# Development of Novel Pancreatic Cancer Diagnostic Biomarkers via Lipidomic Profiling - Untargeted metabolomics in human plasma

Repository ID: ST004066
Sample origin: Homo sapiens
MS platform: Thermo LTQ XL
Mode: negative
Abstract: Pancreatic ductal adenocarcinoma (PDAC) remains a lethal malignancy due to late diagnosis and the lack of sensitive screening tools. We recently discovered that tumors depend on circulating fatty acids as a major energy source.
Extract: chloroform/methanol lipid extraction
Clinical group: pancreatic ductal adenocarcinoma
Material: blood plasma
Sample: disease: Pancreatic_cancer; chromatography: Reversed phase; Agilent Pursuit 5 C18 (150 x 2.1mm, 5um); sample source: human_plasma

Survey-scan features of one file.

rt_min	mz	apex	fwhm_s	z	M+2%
1.66	239.139	3.1e5	7	-	-
1.74	420.249	8.0e6	12	1	-
1.74	410.220	2.5e6	23	1	32
1.74	91.004	1.4e6	5	-	-
1.74	437.239	2.2e5	13	-	-
1.75	241.101	5.0e5	7	-	-
1.76	374.244	8.9e5	12	1	-
1.88	94.925	1.0e5	9	-	-
1.96	140.986	2.3e5	10	-	-
1.96	164.927	2.0e5	81	-	-
1.96	242.943	1.3e5	8	-	-
1.97	173.118	1.1e5	9	-	-
2.04	293.175	6.3e6	12	1	-
2.04	329.151	1.1e6	13	1	31
2.04	353.130	1.5e5	11	-	-
2.04	309.169	1.1e5	19	-	-
2.06	236.105	3.6e5	9	-	-
2.06	221.154	1.9e5	11	-	-
2.09	191.107	3.9e5	12	-	-
2.10	361.162	5.3e5	13	-	-
2.10	351.133	4.6e5	12	-	-
2.11	239.128	5.6e5	11	-	-
2.19	140.986	1.3e5	47	-	-
2.19	94.925	7.7e4	19	-	-
2.20	104.954	1.5e5	51	-	-
2.20	212.978	1.0e5	52	-	-
2.20	92.928	6.3e4	13	-	-
2.22	89.024	6.8e4	14	-	-
2.24	170.944	1.1e5	47	-	-
2.31	91.004	4.9e5	4	-	-
2.31	174.956	4.1e5	87	-	-
2.31	187.133	1.2e5	111	-	-
2.31	145.087	5.8e4	5	-	-
2.42	91.004	5.2e5	7	-	-
2.57	112.985	1.2e6	63	-	-
2.57	91.004	5.0e5	9	-	-
2.57	180.972	2.4e5	61	-	-
2.57	242.942	1.5e5	56	-	-
2.57	248.960	1.4e5	57	-	-
2.57	238.931	9.7e4	25	-	-
2.57	309.206	8.8e4	9	-	-
2.59	158.978	1.0e5	49	-	-
2.59	311.221	6.6e4	7	-	-
2.64	145.087	5.8e4	4	-	-
2.69	265.147	5.3e5	11	-	-
2.72	233.154	2.0e5	7	-	-
2.76	297.152	5.6e4	6	-	-
2.82	215.164	1.1e5	67	-	-
2.93	309.173	3.1e5	8	-	-
2.94	239.066	2.6e5	5	-	-
3.01	311.167	2.3e5	11	-	-
3.04	353.199	1.6e5	7	-	-
3.14	391.295	5.4e6	6	1	3
3.14	427.271	8.7e5	6	1	30
3.14	459.282	3.3e5	7	-	-
3.14	449.254	1.4e5	7	-	-
3.14	454.290	9.2e4	3	-	-
3.19	405.226	8.1e4	4	-	-
3.19	395.198	1.2e5	6	-	-
3.23	295.227	1.4e5	8	-	-
3.23	241.180	1.0e5	5	-	-
3.25	250.144	7.5e5	6	1	-
3.26	293.178	5.6e5	6	1	-
3.26	325.183	3.2e5	11	-	-
3.34	201.149	9.9e4	110	-	-
3.35	229.180	1.5e5	78	-	-
3.36	323.170	6.9e5	5	-	-
3.36	313.141	3.5e5	5	-	-
3.36	277.165	1.7e5	5	-	-
3.36	315.139	1.3e5	4	-	-
3.37	248.959	1.2e5	31	-	-
3.43	339.199	3.6e5	8	-	-
3.43	297.243	2.5e5	9	-	-
3.43	337.204	2.3e5	6	-	-
3.43	242.943	5.8e4	4	-	-
3.46	340.202	8.1e4	3	-	-
3.49	243.196	1.8e5	31	-	-
3.49	321.210	1.4e5	5	-	-
3.50	381.230	1.3e5	5	-	-
3.56	512.298	3.1e5	5	-	-
3.57	257.211	2.0e5	53	-	-
3.57	586.313	9.8e4	5	-	-
3.61	319.227	3.6e5	4	-	-
3.66	317.211	1.1e5	4	-	-
3.68	538.313	5.1e5	5	1	-
3.68	269.211	8.5e4	21	-	-
3.71	473.280	4.9e5	5	1	-
3.74	271.227	2.3e5	55	-	-
3.74	283.227	7.5e4	19	-	-
3.76	249.149	1.7e5	5	-	-
3.81	612.327	1.5e5	5	-	-
3.83	588.328	4.4e5	5	1	-
3.83	524.276	2.3e5	5	-	-
3.84	349.241	1.0e5	4	-	-
3.85	500.276	2.6e5	5	-	-
3.86	295.227	8.8e4	3	-	-
3.88	564.327	1.2e6	6	1	-
3.88	476.277	3.1e5	5	1	-
3.88	554.299	7.1e4	2	-	-
3.90	285.242	2.8e5	31	-	-
